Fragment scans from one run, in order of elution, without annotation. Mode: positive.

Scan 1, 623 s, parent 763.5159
m/z 100.115 | 13 / 101.073 | 100 / 102.074 | 5 / 102.129 | 7 / 120.969 | 5 / 192.003 | 6 / 236.155 | 23 / 356.077 | 5 / 480.371 | 6 / 481.376 | 6 / 495.273 | 7 / 498.384 | 58 / 499.382 | 17 / 500.393 | 5 / 551.326 | 7 / 599.514 | 6 / 607.383 | 5 / 608.378 | 7 / 609.256 | 5 / 622.470 | 8 / 622.491 | 8 / 639.494 | 5 / 664.313 | 11 / 673.522 | 5 / 759.601 | 7 / 760.496 | 6 / 760.612 | 74 / 761.612 | 42

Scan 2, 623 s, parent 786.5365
m/z 122.095 | 13 / 123.093 | 16 / 124.088 | 100 / 124.127 | 8 / 125.083 | 33 / 126.079 | 11 / 184.074 | 17 / 195.008 | 6 / 213.135 | 6 / 231.043 | 5 / 349.248 | 6 / 495.274 | 11 / 551.333 | 27 / 552.328 | 10 / 607.382 | 19 / 608.393 | 7 / 621.146 | 5 / 663.460 | 5 / 664.464 | 7 / 695.527 | 13 / 696.519 | 8 / 699.524 | 7 / 739.430 | 9 / 763.059 | 5 / 782.462 | 6 / 782.599 | 10 / 783.227 | 8 / 784.473 | 12

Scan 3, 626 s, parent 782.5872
m/z 95.082 | 7 / 118.084 | 7 / 122.070 | 9 / 124.078 | 6 / 142.124 | 7 / 183.178 | 5 / 184.074 | 100 / 184.171 | 6 / 185.073 | 8 / 208.001 | 5 / 429.332 | 6 / 439.217 | 5 / 473.161 | 6 / 508.439 | 6 / 530.389 | 8 / 598.501 | 5 / 663.464 | 5 / 685.443 | 5 / 695.518 | 45 / 695.575 | 9 / 696.536 | 14 / 708.516 | 6 / 708.577 | 8 / 725.531 | 5 / 726.541 | 8 / 779.515 | 5 / 780.531 | 5 / 782.582 | 29

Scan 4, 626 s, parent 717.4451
m/z 176.999 | 23 / 265.243 | 11 / 327.249 | 13 / 335.155 | 12 / 364.275 | 18 / 381.025 | 9 / 410.255 | 10 / 434.279 | 10 / 437.209 | 35 / 438.214 | 13 / 439.208 | 10 / 456.338 | 23 / 461.203 | 28 / 495.308 | 16 / 532.979 | 15 / 546.377 | 9 / 577.506 | 10 / 607.388 | 9 / 619.484 | 9 / 628.159 | 10 / 634.982 | 12 / 650.325 | 9 / 654.019 | 15 / 658.523 | 9 / 658.598 | 14 / 715.487 | 9 / 715.586 | 16 / 717.445 | 100

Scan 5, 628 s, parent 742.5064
m/z 122.102 | 11 / 123.115 | 9 / 132.991 | 8 / 200.952 | 8 / 221.194 | 7 / 238.157 | 16 / 306.272 | 13 / 323.201 | 6 / 327.184 | 7 / 474.373 | 10 / 475.216 | 9 / 475.387 | 11 / 477.308 | 6 / 477.392 | 6 / 500.387 | 8 / 501.399 | 18 / 559.376 | 6 / 570.286 | 6 / 599.384 | 7 / 599.503 | 21 / 600.491 | 12 / 615.402 | 7 / 631.430 | 7 / 738.624 | 49 / 739.420 | 9 / 739.623 | 29 / 740.619 | 8 / 742.511 | 100

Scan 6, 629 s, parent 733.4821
m/z 107.964 | 2 / 134.986 | 2 / 144.105 | 2 / 162.115 | 3 / 236.148 | 39 / 318.042 | 2 / 454.996 | 3 / 456.369 | 15 / 472.351 | 3 / 474.295 | 3 / 474.378 | 100 / 475.372 | 7 / 475.395 | 9 / 480.369 | 19 / 491.050 | 2 / 496.360 | 5 / 498.376 | 39 / 499.388 | 4 / 597.491 | 2 / 619.442 | 3 / 621.485 | 3 / 623.486 | 3 / 645.485 | 6 / 645.525 | 2 / 646.503 | 3 / 658.537 | 3 / 731.542 | 2

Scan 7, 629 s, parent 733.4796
m/z 113.063 | 5 / 144.100 | 5 / 163.124 | 3 / 178.169 | 3 / 190.157 | 3 / 198.074 | 3 / 200.123 | 2 / 236.152 | 30 / 265.138 | 3 / 307.100 | 2 / 436.385 | 3 / 456.372 | 15 / 472.373 | 5 / 474.379 | 100 / 475.385 | 10 / 480.370 | 8 / 498.287 | 5 / 498.377 | 39 / 499.379 | 3 / 596.344 | 3 / 621.488 | 6 / 629.517 | 3 / 645.503 | 4 / 674.492 | 3 / 721.881 | 3 / 730.540 | 4 / 731.456 | 5 / 731.549 | 2

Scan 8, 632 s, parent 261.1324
m/z 109.011 | 11 / 135.980 | 4 / 138.119 | 16 / 142.166 | 10 / 160.111 | 8 / 164.108 | 15 / 184.102 | 7 / 201.145 | 7 / 215.891 | 16 / 228.892 | 7 / 251.900 | 6 / 258.218 | 9 / 261.133 | 100

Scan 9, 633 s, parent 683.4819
m/z 115.087 | 2 / 153.126 | 3 / 187.150 | 3 / 326.224 | 2 / 368.301 | 2 / 391.067 | 2 / 472.346 | 3 / 495.259 | 4 / 495.838 | 2 / 504.852 | 3 / 545.025 | 2 / 556.994 | 4 / 563.521 | 3 / 613.435 | 3 / 615.425 | 4 / 615.495 | 100 / 616.502 | 49 / 617.506 | 12 / 618.538 | 3 / 623.557 | 2 / 635.275 | 3 / 636.264 | 3 / 681.285 | 3

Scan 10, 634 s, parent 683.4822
m/z 222.977 | 4 / 285.994 | 3 / 291.113 | 5 / 301.225 | 10 / 325.207 | 8 / 326.240 | 3 / 363.211 | 4 / 380.252 | 3 / 418.935 | 5 / 428.474 | 6 / 439.783 | 6 / 486.180 | 3 / 495.272 | 6 / 497.279 | 8 / 532.183 | 4 / 564.502 | 3 / 566.024 | 4 / 567.544 | 4 / 587.491 | 3 / 612.916 | 4 / 615.496 | 100 / 616.499 | 66 / 617.314 | 3 / 617.509 | 15 / 619.408 | 4 / 667.446 | 4 / 681.494 | 6 / 681.576 | 4

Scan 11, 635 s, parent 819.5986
m/z 117.960 | 6 / 183.144 | 6 / 199.033 | 6 / 213.106 | 7 / 233.007 | 8 / 479.381 | 7 / 487.315 | 3 / 519.180 | 4 / 539.322 | 4 / 597.253 | 3 / 615.256 | 8 / 640.976 | 4 / 641.522 | 9 / 648.516 | 6 / 656.197 | 5 / 681.500 | 6 / 683.313 | 5 / 685.443 | 4 / 687.434 | 5 / 687.477 | 7 / 707.507 | 14 / 718.534 | 4 / 754.472 | 9 / 755.475 | 4 / 758.967 | 4 / 759.588 | 8 / 817.577 | 29 / 819.587 | 100

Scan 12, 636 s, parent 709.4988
m/z 134.987 | 3 / 208.112 | 5 / 236.148 | 23 / 327.227 | 4 / 368.987 | 4 / 439.202 | 7 / 446.348 | 6 / 454.352 | 6 / 456.365 | 4 / 457.369 | 5 / 472.365 | 10 / 473.371 | 4 / 474.378 | 29 / 475.379 | 4 / 481.377 | 4 / 495.261 | 6 / 496.261 | 5 / 551.326 | 8 / 552.327 | 7 / 575.529 | 3 / 577.497 | 3 / 607.385 | 12 / 641.337 | 4 / 641.506 | 100 / 642.512 | 53 / 643.514 | 6 / 663.444 | 5 / 688.136 | 5

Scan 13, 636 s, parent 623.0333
m/z 97.996 | 11 / 124.116 | 10 / 185.975 | 9 / 212.921 | 10 / 243.907 | 8 / 243.944 | 10 / 291.933 | 10 / 329.956 | 14 / 331.959 | 9 / 351.967 | 16 / 391.995 | 8 / 393.970 | 44 / 413.979 | 31 / 414.997 | 9 / 434.960 | 9 / 455.986 | 15 / 457.988 | 9 / 475.995 | 18 / 477.988 | 46 / 478.993 | 14 / 539.011 | 8 / 540.012 | 97 / 541.017 | 10 / 558.021 | 50 / 559.015 | 17 / 620.437 | 9 / 621.410 | 15 / 623.034 | 100

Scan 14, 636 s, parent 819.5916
m/z 174.019 | 11 / 192.030 | 10 / 198.975 | 10 / 221.121 | 13 / 237.044 | 6 / 242.174 | 6 / 252.965 | 7 / 283.116 | 12 / 294.178 | 13 / 414.215 | 7 / 539.290 | 6 / 539.369 | 6 / 551.417 | 6 / 554.009 | 8 / 590.421 | 7 / 619.457 | 6 / 643.513 | 8 / 671.454 | 7 / 671.516 | 8 / 699.995 | 9 / 707.476 | 17 / 755.461 | 8 / 759.615 | 9 / 787.800 | 7 / 816.521 | 7 / 816.629 | 7 / 817.583 | 25 / 819.597 | 100

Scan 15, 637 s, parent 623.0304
m/z 146.986 | 13 / 204.973 | 9 / 245.942 | 11 / 256.006 | 9 / 269.933 | 19 / 287.946 | 12 / 288.991 | 12 / 290.927 | 10 / 292.914 | 15 / 331.952 | 20 / 351.956 | 11 / 352.011 | 14 / 373.968 | 24 / 393.965 | 40 / 414.000 | 9 / 415.979 | 9 / 455.987 | 18 / 457.241 | 9 / 457.971 | 10 / 475.988 | 32 / 477.984 | 29 / 539.845 | 10 / 540.007 | 100 / 541.001 | 11 / 542.003 | 13 / 558.014 | 54 / 621.364 | 9 / 623.035 | 68

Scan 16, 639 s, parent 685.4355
m/z 315.175 | 4 / 337.175 | 4 / 337.277 | 3 / 368.992 | 2 / 369.224 | 6 / 397.213 | 5 / 447.297 | 3 / 508.371 | 6 / 525.866 | 9 / 563.517 | 4 / 575.520 | 6 / 577.423 | 4 / 606.993 | 6 / 615.404 | 4 / 615.496 | 100 / 616.017 | 4 / 616.501 | 54 / 617.500 | 14 / 618.489 | 4 / 619.653 | 3 / 628.969 | 4 / 643.036 | 4 / 667.038 | 3 / 683.449 | 7 / 685.433 | 48

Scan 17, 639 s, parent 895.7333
m/z 183.013 | 12 / 245.074 | 10 / 251.243 | 10 / 255.068 | 7 / 262.226 | 7 / 319.233 | 20 / 320.227 | 13 / 337.153 | 12 / 428.159 | 14 / 429.311 | 9 / 611.462 | 10 / 613.503 | 21 / 614.494 | 7 / 617.513 | 8 / 637.476 | 12 / 638.483 | 7 / 640.474 | 17 / 651.031 | 10 / 672.527 | 10 / 681.273 | 11 / 811.955 | 9 / 853.635 | 9 / 859.049 | 11 / 891.603 | 9 / 893.366 | 8 / 893.626 | 9 / 893.717 | 60 / 895.738 | 100

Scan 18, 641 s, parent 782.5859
m/z 95.084 | 7 / 109.077 | 7 / 124.094 | 6 / 174.149 | 7 / 184.076 | 100 / 189.014 | 6 / 207.995 | 11 / 229.104 | 6 / 245.097 | 7 / 287.177 | 6 / 335.148 | 6 / 337.164 | 8 / 417.317 | 7 / 464.431 | 5 / 491.377 | 6 / 502.354 | 5 / 505.253 | 10 / 628.455 | 5 / 695.529 | 43 / 696.518 | 7 / 706.989 | 7 / 708.552 | 7 / 709.569 | 6 / 715.582 | 6 / 724.540 | 5 / 739.435 | 7 / 779.516 | 9 / 782.589 | 28

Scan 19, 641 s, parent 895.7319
m/z 229.164 | 7 / 232.123 | 7 / 235.203 | 11 / 277.008 | 11 / 308.063 | 9 / 319.223 | 18 / 320.226 | 31 / 374.200 | 7 / 423.209 | 8 / 478.224 | 7 / 522.962 | 7 / 577.515 | 8 / 582.548 | 8 / 599.495 | 8 / 611.472 | 7 / 613.482 | 14 / 614.476 | 9 / 616.499 | 13 / 637.511 | 17 / 641.512 | 9 / 671.527 | 7 / 684.565 | 7 / 796.246 | 7 / 893.238 | 10 / 893.340 | 10 / 893.707 | 45 / 893.776 | 12 / 895.745 | 100

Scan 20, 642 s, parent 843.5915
m/z 178.142 | 45 / 184.980 | 49 / 226.951 | 70 / 289.238 | 39 / 397.040 | 44 / 402.237 | 51 / 419.203 | 36 / 466.115 | 25 / 483.166 | 59 / 536.392 | 32 / 615.528 | 19 / 641.512 | 21 / 677.084 | 25 / 686.454 | 21 / 758.449 | 23 / 758.573 | 58 / 776.497 | 24 / 779.958 | 27 / 782.605 | 31 / 800.026 | 22 / 827.113 | 33 / 839.681 | 28 / 840.502 | 28 / 841.242 | 32 / 841.376 | 23 / 841.533 | 21 / 841.611 | 50 / 843.596 | 100

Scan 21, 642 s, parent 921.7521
m/z 158.970 | 23 / 184.979 | 15 / 265.254 | 10 / 273.102 | 12 / 293.103 | 13 / 311.026 | 14 / 311.113 | 35 / 317.249 | 10 / 319.235 | 36 / 336.134 | 14 / 378.228 | 14 / 387.030 | 18 / 547.057 | 10 / 622.418 | 12 / 639.489 | 19 / 640.929 | 16 / 641.496 | 20 / 641.645 | 13 / 811.567 | 10 / 842.446 | 18 / 859.646 | 20 / 917.277 | 17 / 917.653 | 12 / 917.721 | 11 / 918.660 | 11 / 919.668 | 42 / 919.732 | 57 / 921.742 | 100

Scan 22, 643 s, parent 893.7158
m/z 273.184 | 8 / 295.226 | 8 / 313.293 | 8 / 321.239 | 12 / 412.376 | 11 / 525.996 | 12 / 543.146 | 12 / 576.495 | 9 / 597.490 | 8 / 598.493 | 10 / 603.514 | 8 / 613.488 | 23 / 614.495 | 9 / 617.521 | 10 / 619.232 | 8 / 635.453 | 8 / 638.439 | 8 / 639.514 | 10 / 641.522 | 11 / 642.512 | 10 / 718.435 | 10 / 758.605 | 26 / 759.583 | 11 / 778.965 | 10 / 803.893 | 8 / 848.287 | 15 / 891.683 | 8 / 893.713 | 100

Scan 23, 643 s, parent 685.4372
m/z 115.963 | 14 / 197.118 | 16 / 226.957 | 10 / 295.149 | 8 / 314.050 | 7 / 366.977 | 7 / 429.082 | 12 / 441.209 | 4 / 547.266 | 6 / 603.962 | 4 / 615.490 | 14 / 616.501 | 6 / 618.491 | 9 / 619.002 | 8 / 619.425 | 10 / 642.999 | 12 / 670.769 | 15 / 683.430 | 13 / 683.497 | 7 / 685.437 | 100

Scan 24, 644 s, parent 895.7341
m/z 99.891 | 9 / 178.138 | 9 / 221.049 | 12 / 265.243 | 7 / 311.108 | 10 / 317.252 | 9 / 319.219 | 16 / 320.231 | 10 / 327.879 | 9 / 434.191 | 12 / 501.140 | 8 / 597.492 | 10 / 601.506 | 11 / 613.489 | 13 / 614.466 | 19 / 618.516 | 7 / 621.997 | 10 / 639.513 | 9 / 671.532 | 9 / 738.046 | 11 / 758.562 | 10 / 758.622 | 10 / 759.574 | 9 / 778.385 | 7 / 865.545 | 12 / 892.677 | 13 / 893.718 | 72 / 895.723 | 100

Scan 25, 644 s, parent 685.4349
m/z 116.069 | 15 / 137.077 | 7 / 145.958 | 12 / 275.063 | 6 / 314.293 | 10 / 342.016 | 8 / 419.070 | 10 / 431.085 | 12 / 439.323 | 13 / 442.264 | 10 / 479.275 | 10 / 537.942 | 6 / 563.504 | 6 / 564.494 | 9 / 575.389 | 8 / 583.955 | 11 / 584.460 | 7 / 585.481 | 7 / 615.489 | 22 / 616.503 | 28 / 617.487 | 11 / 619.350 | 7 / 620.596 | 5 / 682.269 | 7 / 682.585 | 9 / 683.524 | 15 / 683.614 | 12 / 685.438 | 100

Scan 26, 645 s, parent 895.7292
m/z 105.086 | 17 / 190.127 | 12 / 215.162 | 14 / 239.236 | 10 / 319.223 | 30 / 520.347 | 8 / 567.464 | 11 / 574.502 | 8 / 577.524 | 8 / 600.506 | 9 / 618.496 | 7 / 623.498 | 10 / 639.499 | 28 / 644.983 | 9 / 645.503 | 11 / 665.496 | 11 / 671.517 | 13 / 671.602 | 7 / 672.501 | 8 / 707.123 | 9 / 731.455 | 8 / 758.586 | 22 / 760.595 | 7 / 829.621 | 11 / 892.643 | 12 / 892.723 | 8 / 893.714 | 79 / 895.742 | 100

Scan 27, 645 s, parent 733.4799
m/z 144.101 | 6 / 162.113 | 4 / 194.078 | 2 / 200.138 | 3 / 236.150 | 39 / 247.154 | 3 / 362.282 | 2 / 367.293 | 3 / 456.363 | 13 / 456.407 | 4 / 470.370 | 3 / 472.367 | 3 / 473.354 | 2 / 474.377 | 100 / 474.468 | 3 / 474.519 | 3 / 475.380 | 28 / 480.372 | 19 / 481.380 | 2 / 498.320 | 3 / 498.379 | 59 / 499.375 | 5 / 500.397 | 2 / 599.506 | 2 / 610.415 | 2 / 621.476 | 4 / 645.519 | 4 / 646.507 | 4

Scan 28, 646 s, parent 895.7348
m/z 192.105 | 16 / 261.222 | 10 / 293.211 | 21 / 294.208 | 12 / 311.981 | 8 / 313.276 | 11 / 319.223 | 51 / 320.223 | 16 / 326.057 | 10 / 351.260 | 9 / 482.312 | 8 / 598.492 | 8 / 604.544 | 8 / 615.469 | 9 / 616.495 | 17 / 639.499 | 33 / 640.514 | 10 / 641.526 | 11 / 671.528 | 12 / 684.003 | 13 / 758.613 | 23 / 764.532 | 10 / 791.016 | 9 / 826.547 | 13 / 839.613 | 9 / 893.726 | 46 / 893.799 | 9 / 895.725 | 100

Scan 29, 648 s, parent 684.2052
m/z 149.043 | 11 / 167.055 | 18 / 207.030 | 9 / 221.087 | 34 / 222.088 | 13 / 225.039 | 19 / 239.097 | 40 / 240.104 | 14 / 267.000 | 15 / 268.997 | 16 / 281.055 | 18 / 285.010 | 16 / 341.016 | 61 / 342.013 | 19 / 343.015 | 14 / 355.074 | 52 / 356.070 | 15 / 359.026 | 100 / 361.035 | 21 / 362.013 | 9 / 400.981 | 11 / 418.993 | 9 / 429.084 | 41 / 430.090 | 25 / 431.066 | 9 / 474.999 | 12 / 671.128 | 10 / 681.267 | 9

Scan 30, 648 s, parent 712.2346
m/z 134.980 | 11 / 163.144 | 8 / 221.086 | 9 / 236.154 | 8 / 319.029 | 8 / 448.266 | 8 / 454.355 | 14 / 462.446 | 8 / 472.360 | 32 / 473.363 | 15 / 474.386 | 33 / 475.386 | 12 / 478.390 | 7 / 496.297 | 7 / 552.337 | 13 / 578.507 | 8 / 609.390 | 7 / 609.447 | 8 / 613.509 | 8 / 642.514 | 10 / 646.085 | 8 / 646.265 | 9 / 687.474 | 7 / 708.447 | 11 / 709.675 | 10 / 710.150 | 8 / 710.594 | 100 / 710.688 | 8

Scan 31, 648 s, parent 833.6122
m/z 149.043 | 12 / 162.088 | 9 / 195.102 | 9 / 207.033 | 9 / 239.098 | 18 / 267.087 | 23 / 281.054 | 15 / 283.106 | 10 / 285.096 | 52 / 297.104 | 14 / 299.054 | 17 / 300.059 | 12 / 301.065 | 18 / 354.323 | 8 / 355.068 | 21 / 357.075 | 18 / 391.282 | 9 / 403.985 | 8 / 417.046 | 8 / 590.427 | 9 / 599.497 | 11 / 722.466 | 8 / 754.566 | 8 / 773.589 | 9 / 776.601 | 9 / 831.509 | 8 / 831.604 | 9 / 833.614 | 100

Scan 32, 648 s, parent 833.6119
m/z 147.068 | 11 / 194.126 | 11 / 203.077 | 11 / 223.095 | 10 / 239.101 | 19 / 240.090 | 10 / 241.085 | 15 / 267.084 | 55 / 267.120 | 11 / 268.080 | 10 / 271.086 | 11 / 281.051 | 15 / 285.098 | 26 / 293.961 | 13 / 299.069 | 22 / 355.066 | 13 / 373.087 | 10 / 416.053 | 16 / 453.259 | 12 / 575.516 | 12 / 661.473 | 16 / 721.508 | 18 / 772.583 | 11 / 773.598 | 11 / 774.605 | 12 / 775.671 | 10 / 831.589 | 23 / 833.613 | 100

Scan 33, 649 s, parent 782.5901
m/z 125.009 | 15 / 156.082 | 10 / 158.970 | 9 / 167.994 | 10 / 168.980 | 16 / 184.074 | 100 / 184.150 | 9 / 185.999 | 9 / 186.077 | 10 / 233.181 | 8 / 236.157 | 8 / 303.227 | 11 / 315.139 | 11 / 336.253 | 8 / 383.908 | 10 / 394.303 | 13 / 415.282 | 9 / 417.290 | 9 / 439.202 | 8 / 502.352 | 9 / 666.775 | 13 / 695.521 | 72 / 696.521 | 31 / 697.543 | 19 / 709.564 | 9 / 723.498 | 8 / 767.008 | 12 / 782.585 | 60

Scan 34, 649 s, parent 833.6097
m/z 147.072 | 10 / 167.059 | 13 / 173.076 | 12 / 222.088 | 11 / 225.042 | 10 / 234.012 | 10 / 239.117 | 13 / 240.078 | 10 / 256.952 | 9 / 267.091 | 27 / 285.104 | 27 / 299.059 | 22 / 339.183 | 9 / 355.067 | 30 / 356.078 | 10 / 357.066 | 10 / 418.030 | 14 / 433.236 | 9 / 504.099 | 10 / 516.001 | 10 / 661.461 | 16 / 719.483 | 19 / 720.477 | 10 / 771.968 | 12 / 830.609 | 10 / 831.605 | 32 / 831.896 | 10 / 833.616 | 100

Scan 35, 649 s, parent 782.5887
m/z 184.074 | 100 / 207.997 | 6 / 317.117 | 7 / 354.982 | 6 / 379.035 | 8 / 406.331 | 8 / 407.264 | 6 / 415.281 | 11 / 418.316 | 9 / 465.243 | 6 / 576.502 | 6 / 579.327 | 5 / 597.486 | 7 / 647.570 | 6 / 672.431 | 6 / 695.428 | 6 / 695.526 | 77 / 696.525 | 27 / 697.543 | 23 / 708.550 | 9 / 709.549 | 7 / 718.541 | 6 / 722.584 | 6 / 723.491 | 5 / 739.431 | 7 / 780.433 | 5 / 780.570 | 7 / 782.579 | 33

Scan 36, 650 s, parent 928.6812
m/z 132.984 | 11 / 159.121 | 9 / 162.983 | 15 / 165.037 | 10 / 254.242 | 8 / 288.129 | 11 / 362.156 | 10 / 371.159 | 16 / 379.174 | 17 / 430.910 | 15 / 617.514 | 10 / 671.548 | 24 / 674.520 | 11 / 687.529 | 9 / 695.496 | 12 / 756.593 | 16 / 759.560 | 9 / 759.637 | 10 / 769.610 | 9 / 794.991 | 10 / 816.556 | 11 / 818.064 | 10 / 857.314 | 10 / 869.716 | 20 / 870.678 | 18 / 924.800 | 9 / 926.675 | 23 / 928.686 | 100

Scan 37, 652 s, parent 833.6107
m/z 155.071 | 22 / 167.091 | 25 / 173.077 | 17 / 211.097 | 18 / 221.081 | 28 / 260.066 | 37 / 267.087 | 52 / 268.117 | 28 / 281.051 | 17 / 303.186 | 18 / 344.211 | 22 / 355.065 | 20 / 439.142 | 16 / 460.255 | 19 / 482.989 | 16 / 489.060 | 17 / 524.962 | 21 / 562.371 | 18 / 661.472 | 23 / 684.985 | 25 / 720.379 | 18 / 720.492 | 18 / 736.595 | 17 / 774.604 | 20 / 777.528 | 23 / 831.531 | 18 / 831.596 | 100 / 831.653 | 43

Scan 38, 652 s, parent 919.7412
m/z 101.074 | 20 / 158.964 | 10 / 263.230 | 12 / 319.225 | 22 / 320.234 | 17 / 383.248 | 9 / 425.248 | 14 / 563.421 | 17 / 636.705 | 14 / 637.069 | 20 / 637.484 | 16 / 639.493 | 11 / 640.502 | 14 / 696.534 | 9 / 728.463 | 16 / 745.013 | 11 / 758.593 | 24 / 764.450 | 9 / 784.483 | 9 / 814.971 | 9 / 850.643 | 14 / 855.972 | 10 / 858.629 | 13 / 915.718 | 9 / 916.200 | 15 / 916.649 | 13 / 917.212 | 10 / 919.735 | 100

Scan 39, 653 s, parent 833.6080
m/z 96.121 | 9 / 119.973 | 10 / 193.091 | 9 / 219.057 | 11 / 221.076 | 8 / 247.056 | 8 / 249.074 | 13 / 267.088 | 27 / 268.087 | 9 / 279.237 | 11 / 285.101 | 11 / 299.056 | 8 / 355.059 | 8 / 356.038 | 10 / 419.779 | 7 / 430.091 | 12 / 432.239 | 10 / 549.279 | 7 / 563.069 | 8 / 575.432 | 9 / 610.348 | 7 / 629.418 | 8 / 698.023 | 8 / 773.596 | 11 / 774.627 | 8 / 789.984 | 7 / 831.606 | 60 / 833.614 | 100

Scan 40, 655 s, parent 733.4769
m/z 95.090 | 5 / 113.055 | 3 / 144.103 | 12 / 145.104 | 7 / 219.144 | 4 / 236.150 | 39 / 301.108 | 4 / 357.206 | 3 / 369.301 | 4 / 380.994 | 4 / 437.366 | 3 / 452.347 | 3 / 456.356 | 16 / 472.327 | 3 / 472.365 | 3 / 474.382 | 100 / 475.377 | 22 / 478.328 | 3 / 480.367 | 7 / 498.376 | 36 / 499.369 | 5 / 499.401 | 5 / 599.492 | 3 / 623.500 | 4 / 645.498 | 8 / 706.836 | 5 / 715.832 | 4 / 731.467 | 3

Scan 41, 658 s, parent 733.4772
m/z 107.090 | 2 / 144.101 | 13 / 147.128 | 2 / 236.150 | 35 / 237.155 | 9 / 263.207 | 2 / 301.211 | 2 / 302.207 | 2 / 456.374 | 23 / 457.367 | 3 / 474.378 | 100 / 475.383 | 13 / 480.370 | 16 / 498.382 | 34 / 499.367 | 3 / 599.507 | 3 / 621.489 | 4 / 622.484 | 2 / 645.505 | 5 / 658.540 | 2 / 707.165 | 2 / 731.443 | 2 / 731.583 | 2

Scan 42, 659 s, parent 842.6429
m/z 179.064 | 8 / 182.123 | 8 / 221.045 | 10 / 261.041 | 9 / 284.808 | 9 / 386.990 | 8 / 393.301 | 8 / 438.971 | 11 / 486.257 | 8 / 493.145 | 10 / 511.178 | 7 / 531.959 | 7 / 566.289 | 7 / 582.389 | 8 / 618.398 | 11 / 641.017 | 8 / 712.972 | 7 / 728.441 | 9 / 728.512 | 8 / 729.356 | 9 / 729.505 | 7 / 730.514 | 8 / 730.543 | 9 / 731.535 | 15 / 840.626 | 10 / 840.662 | 14 / 841.100 | 10 / 842.643 | 100

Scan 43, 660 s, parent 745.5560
m/z 130.097 | 13 / 148.003 | 21 / 192.986 | 20 / 207.049 | 22 / 217.080 | 13 / 241.001 | 15 / 246.065 | 14 / 316.117 | 23 / 407.014 | 15 / 467.345 | 12 / 484.354 | 12 / 491.402 | 19 / 505.330 | 10 / 521.309 | 16 / 522.306 | 30 / 575.505 | 10 / 589.445 | 9 / 602.509 | 15 / 609.958 | 13 / 633.432 | 100 / 633.484 | 30 / 634.437 | 28 / 642.510 | 10 / 659.301 | 12 / 669.585 | 10 / 725.134 | 22 / 742.082 | 12 / 743.560 | 16

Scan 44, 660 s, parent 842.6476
m/z 269.076 | 6 / 279.080 | 6 / 321.124 | 7 / 325.225 | 7 / 350.183 | 8 / 379.271 | 4 / 391.042 | 5 / 392.288 | 4 / 418.410 | 6 / 461.205 | 5 / 462.211 | 4 / 494.400 | 4 / 503.060 | 6 / 506.267 | 4 / 545.331 | 5 / 561.032 | 5 / 604.416 | 4 / 672.513 | 4 / 697.521 | 5 / 729.519 | 4 / 730.510 | 7 / 739.425 | 4 / 759.438 | 4 / 774.578 | 4 / 776.542 | 6 / 800.556 | 5 / 840.610 | 13 / 842.635 | 100

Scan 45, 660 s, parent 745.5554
m/z 97.057 | 4 / 182.942 | 3 / 194.054 | 3 / 198.975 | 3 / 200.137 | 3 / 223.059 | 2 / 236.152 | 3 / 240.052 | 3 / 277.961 | 2 / 428.741 | 3 / 484.329 | 3 / 502.384 | 2 / 509.269 | 3 / 521.312 | 15 / 522.320 | 3 / 523.302 | 3 / 633.434 | 28 / 634.436 | 13 / 635.450 | 7 / 649.748 | 2 / 675.265 | 3 / 697.385 | 3 / 701.484 | 3 / 725.813 | 3 / 742.732 | 3 / 743.470 | 4 / 743.597 | 3 / 745.560 | 100

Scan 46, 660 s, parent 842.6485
m/z 189.158 | 6 / 263.143 | 4 / 265.965 | 4 / 277.187 | 5 / 306.022 | 5 / 312.252 | 6 / 321.210 | 5 / 416.962 | 5 / 425.207 | 7 / 429.284 | 4 / 471.335 | 4 / 521.326 | 5 / 572.983 | 4 / 619.350 | 4 / 631.612 | 6 / 637.029 | 4 / 671.544 | 4 / 673.554 | 5 / 702.529 | 4 / 730.517 | 14 / 731.543 | 5 / 758.484 | 6 / 758.570 | 5 / 759.559 | 5 / 785.489 | 5 / 839.696 | 7 / 840.615 | 9 / 842.645 | 100

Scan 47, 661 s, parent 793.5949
m/z 123.117 | 11 / 225.021 | 14 / 261.118 | 8 / 334.989 | 9 / 373.209 | 10 / 513.353 | 44 / 514.351 | 30 / 516.360 | 12 / 517.361 | 11 / 540.343 | 9 / 554.474 | 10 / 565.341 | 10 / 621.481 | 24 / 623.525 | 11 / 703.980 | 9 / 721.837 | 9 / 727.970 | 10 / 751.425 | 13 / 778.607 | 8 / 790.539 | 10 / 790.606 | 9 / 790.733 | 26 / 791.470 | 9 / 791.539 | 15 / 791.617 | 12 / 791.648 | 11 / 792.047 | 37 / 793.595 | 100

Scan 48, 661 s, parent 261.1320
m/z 117.962 | 11 / 123.083 | 16 / 147.984 | 12 / 151.116 | 20 / 176.142 | 13 / 185.085 | 16 / 196.979 | 14 / 210.892 | 8 / 215.893 | 15 / 220.213 | 21 / 256.894 | 9 / 261.133 | 100

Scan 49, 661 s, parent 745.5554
m/z 226.035 | 2 / 236.155 | 4 / 304.985 | 2 / 382.971 | 2 / 445.256 | 2 / 484.366 | 1 / 521.121 | 2 / 521.311 | 13 / 522.322 | 5 / 524.319 | 2 / 549.489 | 3 / 591.126 | 2 / 591.456 | 1 / 601.520 | 1 / 619.451 | 2 / 623.476 | 2 / 633.434 | 20 / 633.503 | 5 / 633.774 | 1 / 634.370 | 4 / 634.426 | 10 / 634.493 | 2 / 635.408 | 5 / 635.452 | 1 / 676.586 | 2 / 715.591 | 2 / 743.572 | 3 / 745.557 | 100

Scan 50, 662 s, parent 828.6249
m/z 158.965 | 8 / 165.090 | 5 / 192.079 | 5 / 194.133 | 8 / 238.093 | 6 / 254.143 | 8 / 317.127 | 5 / 340.210 | 8 / 352.190 | 5 / 377.256 | 7 / 379.290 | 5 / 391.282 | 54 / 392.292 | 29 / 456.385 | 5 / 480.163 | 6 / 481.346 | 6 / 492.299 | 6 / 533.536 | 6 / 536.974 | 6 / 671.515 | 18 / 672.537 | 8 / 673.516 | 5 / 717.488 | 6 / 758.588 | 20 / 759.595 | 8 / 760.597 | 11 / 762.517 | 7 / 828.618 | 100

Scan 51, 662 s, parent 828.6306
m/z 207.103 | 7 / 207.137 | 15 / 217.101 | 6 / 222.154 | 7 / 284.041 | 8 / 320.155 | 8 / 355.049 | 7 / 378.276 | 19 / 391.280 | 61 / 392.282 | 13 / 393.288 | 13 / 414.223 | 9 / 575.418 | 7 / 580.535 | 6 / 671.446 | 7 / 671.519 | 29 / 672.506 | 15 / 673.533 | 10 / 691.424 | 7 / 699.528 | 7 / 758.579 | 33 / 758.630 | 9 / 759.594 | 16 / 767.577 | 7 / 790.991 | 6 / 802.227 | 6 / 825.552 | 9 / 828.628 | 100

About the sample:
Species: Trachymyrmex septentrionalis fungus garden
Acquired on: maXis
Preparation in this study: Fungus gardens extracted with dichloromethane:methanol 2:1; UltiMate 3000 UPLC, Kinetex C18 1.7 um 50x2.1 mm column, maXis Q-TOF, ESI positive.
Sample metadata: latitude and longitude as deposited: 34.68 N, 78.60 W; extract: dichloromethane-methanol 2:1; material: fungus garden; method: reverse phase C18, ESI positive, maXis Q-TOF
Data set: IIN - Fungus-growing T. septentrionalis Gardens Extracts LC-MS/MS
